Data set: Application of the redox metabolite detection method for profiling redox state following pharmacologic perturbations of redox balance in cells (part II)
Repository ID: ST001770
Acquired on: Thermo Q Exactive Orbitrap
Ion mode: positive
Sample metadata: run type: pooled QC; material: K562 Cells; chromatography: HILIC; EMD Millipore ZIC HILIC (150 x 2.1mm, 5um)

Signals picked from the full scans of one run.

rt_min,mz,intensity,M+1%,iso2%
10.13,170.057,7.3e4,-,-
10.13,273.005,7.3e4,-,-
10.13,576.410,7.2e4,-,-
10.13,249.999,7.1e4,-,-
10.13,405.067,6.7e4,-,-
10.13,532.384,6.4e4,-,-
10.13,316.064,6.3e4,-,-
10.13,296.064,6.1e4,-,-
10.13,100.076,5.7e4,-,-
10.13,172.097,4.1e4,-,-
10.17,405.008,3.3e5,-,-
10.17,144.065,2.5e5,-,-
10.17,205.081,2.4e5,-,-
10.17,616.044,2.1e5,-,-
10.17,166.071,2.1e5,-,-
10.17,863.086,1.6e5,-,-
10.17,168.065,1.4e5,-,-
10.17,339.344,1.4e5,-,-
10.17,625.114,9.4e4,-,-
10.17,456.200,7.7e4,-,-
10.17,163.075,7.6e4,-,-
10.17,297.020,7.3e4,-,-
10.17,572.066,7.1e4,-,-
10.17,270.147,6.8e4,-,-
10.17,488.357,6.5e4,-,-
10.17,213.094,6.4e4,-,-
10.17,475.095,5.6e4,-,-
10.17,447.346,5.3e4,-,-
10.17,399.249,5.1e4,-,-
10.20,324.058,4.0e5,-,-
10.20,615.153,3.7e5,30,-
10.20,239.031,1.8e5,-,-
10.20,646.035,9.7e4,-,-
10.20,404.022,9.6e4,-,-
10.20,274.091,9.5e4,-,-
10.20,292.102,8.6e4,-,-
10.20,262.038,8.0e4,-,-
10.20,383.217,6.6e4,-,-
10.20,250.092,6.2e4,-,-
10.20,113.060,3.7e4,-,-
10.24,171.005,1.3e5,-,-
10.24,360.149,1.2e5,-,-
10.24,260.052,1.2e5,-,-
10.24,225.196,4.2e4,-,-
10.28,652.053,2.8e5,-,-
10.28,214.969,1.2e5,-,-
10.28,122.096,1.1e5,-,-
10.28,297.034,8.5e4,-,-
10.28,191.066,7.0e4,-,-
10.28,227.175,6.2e4,-,-
10.28,434.334,5.6e4,-,-
10.28,664.459,5.0e4,-,-
10.28,355.068,4.7e4,-,-
10.28,265.079,4.3e4,-,-
10.28,444.331,3.9e4,-,-
10.28,436.341,3.7e4,-,-
10.28,224.164,3.6e4,-,-
10.31,234.076,4.4e5,-,-
10.31,365.105,2.1e5,-,-
10.31,228.037,8.7e4,-,-
10.31,674.033,5.7e4,-,-
10.31,171.099,5.6e4,-,-
10.31,868.135,5.1e4,-,-
10.31,381.078,4.3e4,-,-
10.31,265.179,4.1e4,-,-
10.35,112.112,4.1e5,-,-
10.35,250.050,2.5e5,-,-
10.35,255.064,2.2e5,-,-
10.35,231.097,2.2e5,-,-
10.35,215.223,1.6e5,-,-
10.35,154.086,5.7e4,-,-
10.35,372.100,4.3e4,-,-
10.35,194.154,3.8e4,-,-
10.35,297.083,3.5e4,-,-
10.39,175.119,1.5e5,-,-
10.39,89.107,7.9e4,-,-
10.39,100.024,6.6e4,-,-
10.39,139.018,6.0e4,-,-
10.39,730.236,5.0e4,-,-
10.39,200.183,4.7e4,-,-
10.39,111.092,4.0e4,-,-
10.39,116.107,3.9e4,-,-
10.39,183.101,3.9e4,-,-
10.42,263.012,2.5e5,-,-
10.42,349.054,8.8e4,-,-
10.42,231.026,8.3e4,-,-
10.42,236.997,7.7e4,-,-
10.42,235.092,7.7e4,-,-
10.46,255.008,1.6e5,-,-
10.46,232.140,1.3e5,-,-
10.46,174.997,1.0e5,-,-
10.46,293.084,9.5e4,-,-
10.46,196.979,8.6e4,-,-
10.46,190.992,7.2e4,-,-
10.46,256.030,4.6e4,-,-
10.46,142.122,4.3e4,-,-
10.46,168.147,4.1e4,-,-
10.46,187.071,4.1e4,-,-
10.46,284.994,4.0e4,-,-
10.46,153.127,3.9e4,-,-
